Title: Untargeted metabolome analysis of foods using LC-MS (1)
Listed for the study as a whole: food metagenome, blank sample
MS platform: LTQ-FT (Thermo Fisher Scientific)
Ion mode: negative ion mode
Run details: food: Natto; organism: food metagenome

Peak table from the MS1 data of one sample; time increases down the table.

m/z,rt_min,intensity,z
733.487,44.44,3.1e5,1
622.292,44.44,1.3e5,1
1212.615,44.44,7.1e4,1
496.278,44.44,7.0e4,1
789.241,44.44,5.8e4,-
1105.451,44.47,1.7e5,1
690.589,44.47,8.5e4,-
613.859,44.47,7.7e4,-
734.374,44.47,7.0e4,1
704.363,44.47,6.6e4,-
441.309,44.49,1.2e5,1
1233.568,44.49,1.1e5,1
642.290,44.49,1.0e5,1
691.331,44.52,1.1e5,1
456.214,44.52,7.0e4,1
473.241,44.52,6.9e4,-
724.425,44.52,6.8e4,1
801.452,44.52,6.8e4,1
1173.525,44.56,1.5e5,1
583.268,44.56,1.3e5,2
1121.540,44.56,1.3e5,1
471.283,44.56,6.8e4,1
501.235,44.59,7.6e4,-
560.767,44.59,6.9e4,-
574.289,44.59,5.9e4,1
645.362,44.62,1.4e5,1
519.283,44.62,1.3e5,1
547.240,44.62,1.1e5,1
613.839,44.62,7.3e4,-
616.311,44.62,7.1e4,1
693.347,44.65,1.7e5,1
858.498,44.65,9.8e4,1
704.461,44.65,9.4e4,1
990.481,44.65,8.6e4,1
859.458,44.65,7.9e4,1
677.352,44.65,7.5e4,1
593.152,44.65,6.7e4,-
654.351,44.68,2.0e5,1
546.225,44.68,1.1e5,1
634.382,44.68,7.4e4,1
479.194,44.70,2.2e5,1
665.283,44.70,1.9e5,1
535.110,44.70,1.6e5,1
669.277,44.70,9.3e4,1
1022.518,44.70,8.2e4,1
541.194,44.73,1.9e5,1
629.266,44.73,1.2e5,1
854.323,44.73,1.1e5,-
685.300,44.73,8.3e4,2
810.464,44.73,6.7e4,-
690.548,44.79,8.3e4,-
935.501,44.79,7.5e4,1
552.442,44.79,5.7e4,-
590.320,44.79,5.6e4,1
785.469,44.81,6.5e4,1
902.360,44.81,6.0e4,1
756.415,44.84,2.5e5,1
627.372,44.84,2.3e5,1
684.376,44.87,2.1e5,1
693.304,44.87,1.4e5,1
884.490,44.87,1.3e5,1
514.325,44.87,7.4e4,1
1007.423,44.90,9.4e4,2
767.339,44.93,2.1e5,2
340.188,44.96,1.1e5,1
620.294,44.96,7.8e4,1
1002.533,44.96,7.1e4,1
814.421,44.96,6.9e4,-
617.294,44.96,5.9e4,1
849.402,44.99,7.8e4,1
690.574,44.99,7.6e4,-
815.327,45.02,8.2e4,1
340.188,45.05,1.1e5,-
773.384,45.05,7.8e4,1
717.419,45.05,7.1e4,1
376.224,45.08,1.9e5,1
666.294,45.08,1.7e5,1
753.457,45.08,8.3e4,1
613.841,45.08,7.6e4,-
667.346,45.08,6.8e4,-
580.278,45.08,6.0e4,1
934.396,45.10,2.4e5,1
914.501,45.13,2.0e5,1
1230.568,45.13,1.5e5,1
676.277,45.13,7.9e4,1
854.480,45.13,6.6e4,1
568.336,45.20,1.1e5,1
871.480,45.20,1.0e5,1
739.343,45.20,9.4e4,1
768.415,45.23,1.2e5,1
668.436,45.23,1.2e5,1
1234.628,45.26,1.8e5,2
763.325,45.26,1.4e5,1
365.088,45.26,1.4e5,1
631.241,45.26,1.1e5,1
1036.414,45.26,5.9e4,1
790.332,45.29,9.6e4,2
910.515,45.29,9.5e4,1
690.543,45.29,7.7e4,-
613.818,45.29,7.4e4,-
